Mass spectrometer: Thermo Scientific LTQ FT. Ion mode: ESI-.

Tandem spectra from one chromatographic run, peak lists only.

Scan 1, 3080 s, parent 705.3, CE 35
267.1(2%)
268.2(3%)
457.2(6%)
462.9(2%)
499.2(100%)
500.2(3%)
540.9(3%)
599.3(3%)
600.7(3%)
660.3(3%)
661.0(7%)

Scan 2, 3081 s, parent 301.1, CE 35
107.0(7%)
123.0(3%)
125.0(2%)
149.0(4%)
150.9(100%)
151.9(7%)
165.0(9%)
177.0(23%)
242.1(3%)
257.0(4%)
258.2(2%)
270.2(6%)
283.1(4%)
286.0(13%)

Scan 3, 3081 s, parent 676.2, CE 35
271.1(16%)
272.0(2%)
283.0(13%)
284.0(5%)
392.0(7%)
404.0(8%)
409.1(3%)
555.0(100%)
556.1(25%)
629.0(2%)

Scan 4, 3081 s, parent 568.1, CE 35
207.0(15%)
219.0(3%)
304.1(20%)
347.8(100%)
349.0(2%)
484.7(4%)
498.7(4%)
499.7(4%)
500.6(9%)
509.1(4%)
510.9(7%)
520.7(9%)
521.9(9%)
523.0(4%)
524.7(2%)
545.3(3%)
548.1(3%)

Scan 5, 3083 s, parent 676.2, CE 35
271.0(21%)
272.1(3%)
283.0(15%)
284.0(2%)
392.0(7%)
393.0(3%)
404.0(7%)
515.1(5%)
555.0(100%)
556.1(29%)
629.2(3%)

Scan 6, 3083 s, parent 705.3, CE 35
267.2(4%)
457.3(8%)
462.2(2%)
499.1(100%)
500.2(4%)
541.2(4%)
599.3(8%)
600.6(7%)
636.7(2%)
658.6(3%)
660.8(17%)

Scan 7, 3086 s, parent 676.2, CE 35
271.1(20%)
283.1(15%)
392.0(7%)
393.0(2%)
404.1(7%)
515.0(5%)
555.0(100%)
556.2(28%)
606.7(4%)
609.0(3%)
629.1(4%)
630.0(2%)
630.8(2%)

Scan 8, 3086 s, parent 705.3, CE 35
267.4(11%)
268.3(7%)
394.9(3%)
457.2(17%)
462.7(12%)
499.2(100%)
500.1(5%)
541.2(4%)
599.2(8%)
600.8(9%)
602.1(3%)
610.3(3%)
636.1(3%)
657.6(5%)
658.5(10%)
660.0(2%)
660.9(13%)
673.2(5%)
687.3(5%)

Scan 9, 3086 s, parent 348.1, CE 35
207.0(99%)
208.1(11%)
290.9(27%)
304.0(100%)
305.0(18%)

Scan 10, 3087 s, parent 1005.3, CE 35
317.2(4%)
460.9(15%)
571.1(5%)
589.2(21%)
590.2(5%)
613.2(11%)
631.0(57%)
632.1(14%)
655.1(7%)
673.9(6%)
715.0(19%)
733.0(100%)
734.1(24%)
919.4(3%)
947.4(4%)
957.1(4%)
959.1(4%)
960.1(7%)
961.3(5%)
985.5(9%)
986.2(6%)
986.9(7%)

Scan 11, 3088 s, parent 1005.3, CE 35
313.2(3%)
461.0(9%)
572.1(3%)
589.2(20%)
590.1(7%)
613.2(11%)
631.0(55%)
632.2(7%)
655.2(4%)
673.2(8%)
697.1(8%)
715.0(10%)
731.3(5%)
733.0(100%)
734.1(16%)
798.0(4%)
959.1(7%)
960.4(5%)
961.4(3%)
985.1(4%)
985.8(3%)
986.6(4%)

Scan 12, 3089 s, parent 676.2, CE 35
271.0(13%)
272.2(4%)
283.0(11%)
284.2(4%)
392.1(6%)
402.3(3%)
404.2(6%)
514.9(13%)
555.0(100%)
556.1(32%)
599.5(4%)
607.0(4%)
608.5(5%)
615.5(3%)
628.9(7%)
629.7(7%)
633.0(4%)
652.5(5%)
656.6(3%)
657.9(3%)
658.8(3%)
666.7(6%)

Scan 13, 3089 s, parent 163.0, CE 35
97.8(4%)
117.0(4%)
118.9(6%)
125.0(24%)
127.0(28%)
131.7(5%)
135.1(3%)
135.7(3%)
144.8(2%)
147.0(2%)
163.0(100%)

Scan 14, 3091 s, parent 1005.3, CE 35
313.2(3%)
460.9(10%)
589.2(21%)
613.2(9%)
614.2(5%)
631.0(47%)
632.1(11%)
655.1(4%)
673.2(6%)
697.2(5%)
715.0(7%)
731.2(5%)
733.0(100%)
734.1(14%)
841.5(5%)
884.2(4%)
957.1(7%)
958.3(4%)
959.4(6%)
961.3(7%)
985.5(11%)
986.3(7%)

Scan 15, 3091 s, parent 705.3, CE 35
256.3(3%)
267.2(5%)
268.3(4%)
453.4(2%)
457.1(100%)
458.1(7%)
462.8(7%)
499.1(30%)
500.3(3%)
541.2(2%)
599.3(10%)
600.3(6%)
635.4(3%)
636.9(3%)
657.4(5%)
658.4(4%)
659.2(8%)
660.7(17%)
661.6(3%)

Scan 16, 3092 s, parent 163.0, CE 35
100.2(2%)
119.6(4%)
124.9(23%)
125.7(2%)
126.9(31%)
128.0(3%)
143.1(2%)
145.0(3%)
162.8(100%)

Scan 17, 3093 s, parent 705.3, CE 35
457.2(100%)
458.4(6%)
499.2(22%)
541.1(2%)
599.4(4%)
600.7(4%)
601.3(2%)
660.4(5%)
661.0(10%)

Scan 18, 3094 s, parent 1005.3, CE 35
461.0(7%)
572.2(5%)
589.2(10%)
613.0(11%)
630.3(8%)
631.2(40%)
632.2(6%)
673.3(4%)
697.1(4%)
715.1(10%)
730.2(6%)
731.3(6%)
732.5(11%)
733.1(100%)
734.1(22%)
882.2(4%)
883.0(6%)
958.9(16%)
960.0(6%)
972.1(4%)
985.6(13%)
986.9(8%)

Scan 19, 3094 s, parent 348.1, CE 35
207.0(100%)
208.1(8%)
290.8(28%)
292.9(3%)
304.0(99%)
305.0(19%)

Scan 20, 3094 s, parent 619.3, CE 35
221.1(5%)
263.0(2%)
277.1(9%)
291.0(3%)
295.3(18%)
296.3(4%)
380.8(2%)
439.3(12%)
442.8(2%)
455.2(2%)
457.3(100%)
458.2(23%)
535.5(3%)
550.9(7%)
551.9(2%)
573.5(13%)
574.2(2%)
595.1(2%)
596.6(2%)
601.2(44%)
602.3(15%)

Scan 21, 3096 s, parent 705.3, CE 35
457.2(100%)
458.3(4%)
499.1(20%)
599.2(3%)
600.7(3%)
657.1(2%)
660.9(12%)

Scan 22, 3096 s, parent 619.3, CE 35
221.1(4%)
262.9(2%)
277.5(3%)
295.2(20%)
297.3(2%)
319.3(2%)
439.1(8%)
457.2(100%)
458.3(27%)
513.0(3%)
523.5(2%)
551.6(2%)
572.7(3%)
573.6(6%)
600.4(3%)
601.3(28%)
602.3(10%)

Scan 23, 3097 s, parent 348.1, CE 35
207.0(94%)
208.0(13%)
290.8(24%)
291.9(2%)
304.0(100%)
305.0(20%)
306.1(2%)

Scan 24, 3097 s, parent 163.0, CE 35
88.9(4%)
89.9(5%)
95.0(4%)
125.0(12%)
125.8(10%)
126.8(17%)
145.8(3%)
162.9(100%)

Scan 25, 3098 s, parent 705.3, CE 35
267.2(2%)
457.3(100%)
458.3(4%)
499.1(15%)
600.9(3%)
657.5(2%)
660.8(12%)

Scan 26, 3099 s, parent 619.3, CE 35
221.1(7%)
277.1(14%)
295.2(22%)
296.1(6%)
319.3(3%)
439.3(7%)
440.2(4%)
457.2(100%)
458.3(29%)
549.8(3%)
550.8(2%)
559.3(2%)
572.1(6%)
573.2(5%)
573.9(8%)
583.8(2%)
601.2(31%)
602.3(10%)

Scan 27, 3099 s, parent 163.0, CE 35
119.0(16%)
125.1(22%)
126.9(15%)
162.9(100%)

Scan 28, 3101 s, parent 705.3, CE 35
457.2(100%)
458.2(6%)
499.2(17%)
541.0(3%)
599.3(3%)
600.6(5%)
660.9(12%)

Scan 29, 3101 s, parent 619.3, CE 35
221.0(7%)
277.3(6%)
295.2(39%)
296.2(12%)
337.2(2%)
439.3(10%)
440.1(3%)
457.3(100%)
458.3(32%)
496.0(2%)
550.0(3%)
551.6(8%)
554.7(3%)
556.6(3%)
572.1(4%)
573.5(11%)
576.3(2%)
584.4(2%)
596.9(2%)
598.8(2%)
601.3(35%)
602.3(13%)

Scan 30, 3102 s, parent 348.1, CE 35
206.9(100%)
207.9(14%)
290.9(24%)
293.0(2%)
304.0(98%)
305.0(18%)

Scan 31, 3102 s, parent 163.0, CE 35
86.8(2%)
95.0(2%)
119.0(6%)
119.8(2%)
121.8(3%)
125.0(32%)
125.9(11%)
126.9(35%)
136.0(7%)
145.1(4%)
163.0(100%)

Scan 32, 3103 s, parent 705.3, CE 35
267.2(3%)
268.2(3%)
457.2(100%)
458.2(8%)
462.8(3%)
499.2(16%)
500.2(2%)
541.1(3%)
599.2(5%)
600.3(3%)
601.1(3%)
657.0(4%)
658.9(3%)
660.7(14%)
661.9(2%)

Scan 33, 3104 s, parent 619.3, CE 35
221.0(4%)
277.0(4%)
295.2(31%)
296.1(6%)
319.2(5%)
353.0(2%)
354.0(3%)
457.3(100%)
458.4(18%)
464.8(3%)
466.8(3%)
483.8(8%)
516.1(3%)
551.7(3%)
553.0(3%)
571.5(3%)
572.9(4%)
574.1(6%)
596.7(3%)
599.8(4%)
601.2(34%)
602.3(12%)

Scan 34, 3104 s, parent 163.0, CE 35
82.9(1%)
94.8(3%)
119.0(6%)
119.8(1%)
124.8(25%)
126.0(5%)
126.9(23%)
128.1(2%)
135.8(3%)
136.9(2%)
146.3(3%)
151.0(1%)
162.9(100%)

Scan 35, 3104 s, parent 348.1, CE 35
207.0(100%)
208.0(13%)
290.8(26%)
292.9(3%)
303.9(95%)
305.1(19%)

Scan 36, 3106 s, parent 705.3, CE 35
267.4(4%)
268.4(3%)
457.2(100%)
458.3(9%)
460.7(2%)
462.9(6%)
499.1(24%)
541.2(3%)
599.3(10%)
600.5(4%)
601.4(2%)
637.0(4%)
638.0(2%)
645.4(3%)
647.5(3%)
658.3(4%)
659.7(6%)
660.9(22%)
672.5(3%)
684.2(2%)
686.5(2%)
688.8(3%)

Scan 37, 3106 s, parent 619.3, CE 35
221.0(9%)
224.7(4%)
295.3(15%)
353.0(6%)
354.6(8%)
415.3(5%)
439.6(5%)
457.2(100%)
458.3(12%)
484.0(5%)
549.6(4%)
550.5(18%)
551.6(7%)
552.5(4%)
571.8(9%)
572.9(7%)
573.8(24%)
578.5(7%)
587.6(7%)
596.7(5%)
601.2(46%)
617.0(5%)

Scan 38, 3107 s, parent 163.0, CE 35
116.8(2%)
119.0(9%)
120.0(4%)
121.7(7%)
125.0(21%)
126.0(4%)
127.0(28%)
128.4(3%)
133.0(2%)
136.0(2%)
144.2(3%)
162.9(100%)

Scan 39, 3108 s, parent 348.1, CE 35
207.0(100%)
208.0(14%)
290.8(28%)
292.9(3%)
304.0(100%)
305.0(19%)
306.0(3%)

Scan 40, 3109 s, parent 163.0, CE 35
89.9(5%)
92.9(2%)
94.7(2%)
108.9(2%)
118.9(17%)
120.0(4%)
124.9(37%)
125.8(5%)
127.0(24%)
127.9(4%)
133.9(2%)
145.1(4%)
148.9(3%)
162.9(100%)

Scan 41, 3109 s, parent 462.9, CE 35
218.9(7%)
220.9(5%)
372.1(2%)
395.0(3%)
403.8(10%)
404.8(100%)
405.9(19%)
415.9(3%)
417.2(7%)
419.0(2%)
419.9(2%)

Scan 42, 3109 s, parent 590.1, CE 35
207.1(76%)
208.1(9%)
304.0(78%)
305.1(18%)
370.0(9%)
448.9(100%)
449.9(14%)
452.9(9%)
462.8(6%)
520.0(9%)
520.8(8%)
522.8(55%)
531.9(74%)
532.9(22%)
541.9(16%)
542.9(27%)
543.8(9%)
544.7(23%)
545.7(7%)
546.9(11%)
557.4(6%)
560.3(12%)

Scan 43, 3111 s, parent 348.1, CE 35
207.0(99%)
207.9(12%)
290.9(27%)
291.8(3%)
293.0(2%)
304.0(100%)
305.1(19%)

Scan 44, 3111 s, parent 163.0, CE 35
119.0(7%)
124.9(11%)
125.9(9%)
127.0(19%)
145.1(3%)
162.8(100%)

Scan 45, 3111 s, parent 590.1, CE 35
207.0(46%)
218.9(4%)
304.1(52%)
305.1(10%)
448.9(100%)
449.9(19%)
452.8(15%)
465.3(4%)
496.9(4%)
515.1(4%)
520.3(5%)
521.3(5%)
522.7(49%)
532.0(68%)
533.0(20%)
541.9(8%)
542.8(16%)
543.9(24%)
545.1(22%)
546.0(4%)
557.7(4%)
568.4(4%)

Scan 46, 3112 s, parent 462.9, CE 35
163.0(3%)
218.9(5%)
220.7(4%)
267.3(2%)
286.9(4%)
395.1(5%)
403.1(4%)
403.9(9%)
404.8(100%)
405.8(14%)
415.9(5%)
417.1(5%)
443.9(3%)

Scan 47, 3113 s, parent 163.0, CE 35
98.0(2%)
104.3(2%)
118.9(15%)
121.8(2%)
125.0(32%)
126.2(2%)
127.0(21%)
128.0(7%)
163.0(100%)

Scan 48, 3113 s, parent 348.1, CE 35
207.0(100%)
208.0(12%)
290.8(28%)
291.9(3%)
304.0(99%)
305.0(15%)

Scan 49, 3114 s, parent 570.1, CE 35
207.0(16%)
221.0(4%)
304.0(9%)
305.2(3%)
347.9(100%)
349.0(33%)
349.9(8%)
417.0(5%)
432.6(8%)
433.8(3%)
477.3(3%)
484.6(5%)
500.9(10%)
502.1(3%)
502.9(10%)
510.6(5%)
522.3(5%)
523.0(9%)
524.0(14%)
525.0(4%)
545.1(3%)
552.4(3%)

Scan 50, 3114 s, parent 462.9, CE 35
161.0(3%)
218.9(5%)
221.0(4%)
286.9(3%)
318.0(2%)
394.0(3%)
395.1(6%)
403.0(3%)
403.9(14%)
404.8(100%)
405.9(24%)
415.8(6%)
417.1(6%)
447.2(2%)

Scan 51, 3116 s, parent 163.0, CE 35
79.0(4%)
94.9(6%)
100.6(3%)
119.1(16%)
125.0(25%)
125.9(4%)
126.9(48%)
127.9(3%)
135.0(6%)
162.9(100%)

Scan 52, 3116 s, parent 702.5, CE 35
255.2(29%)
267.2(100%)
268.2(7%)
452.3(8%)
460.8(13%)
541.3(6%)
599.3(36%)
621.1(9%)
632.6(8%)
633.9(5%)
634.6(10%)
642.6(13%)
643.8(11%)
644.9(12%)
651.4(7%)
655.0(30%)
656.3(12%)
657.2(20%)
679.4(14%)
680.5(6%)
683.4(6%)
685.4(5%)

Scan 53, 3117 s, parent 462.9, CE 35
160.8(2%)
162.9(3%)
218.9(3%)
221.0(5%)
287.0(2%)
304.9(2%)
394.8(6%)
403.1(2%)
403.8(9%)
404.8(100%)
405.9(18%)
416.0(5%)
418.0(6%)

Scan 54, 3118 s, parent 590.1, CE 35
206.9(43%)
231.2(4%)
304.0(100%)
304.9(11%)
374.9(4%)
448.8(71%)
449.9(33%)
452.7(4%)
505.1(4%)
520.0(18%)
520.9(14%)
521.8(9%)
522.8(62%)
531.9(62%)
532.9(22%)
541.9(7%)
542.6(14%)
544.0(12%)
545.0(27%)
546.2(6%)
546.9(6%)
556.9(6%)

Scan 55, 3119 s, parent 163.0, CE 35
107.1(1%)
119.0(8%)
120.0(1%)
121.9(3%)
124.9(18%)
127.1(10%)
135.0(2%)
136.0(1%)
162.9(100%)

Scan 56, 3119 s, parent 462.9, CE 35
162.9(2%)
218.9(8%)
220.4(2%)
221.0(4%)
267.1(4%)
372.1(2%)
375.3(2%)
394.9(3%)
403.8(12%)
404.8(100%)
405.9(15%)
416.1(6%)
417.1(6%)
420.1(3%)
446.0(2%)

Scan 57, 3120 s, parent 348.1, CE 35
207.0(100%)
208.0(11%)
290.9(29%)
304.0(100%)
305.0(19%)

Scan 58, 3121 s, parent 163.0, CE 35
85.0(4%)
125.0(55%)
127.0(28%)
132.1(4%)
136.1(6%)
162.9(100%)

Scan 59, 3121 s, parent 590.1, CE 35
207.0(71%)
304.1(84%)
305.1(29%)
306.0(8%)
370.0(7%)
448.8(100%)
449.8(32%)
460.8(10%)
496.7(8%)
498.0(6%)
520.1(7%)
520.9(10%)
522.8(65%)
526.8(12%)
531.9(86%)
533.0(15%)
541.8(20%)
543.2(12%)
544.0(17%)
544.9(21%)
546.1(6%)
547.3(8%)

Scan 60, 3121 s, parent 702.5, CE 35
255.2(15%)
256.4(5%)
267.2(100%)
268.2(6%)
359.2(5%)
452.1(12%)
460.8(11%)
541.0(10%)
566.8(8%)
599.3(38%)
633.2(6%)
633.9(8%)
634.6(10%)
642.8(43%)
644.8(16%)
654.7(16%)
656.0(6%)
657.0(6%)
659.1(7%)
671.5(5%)
679.8(13%)
683.5(5%)
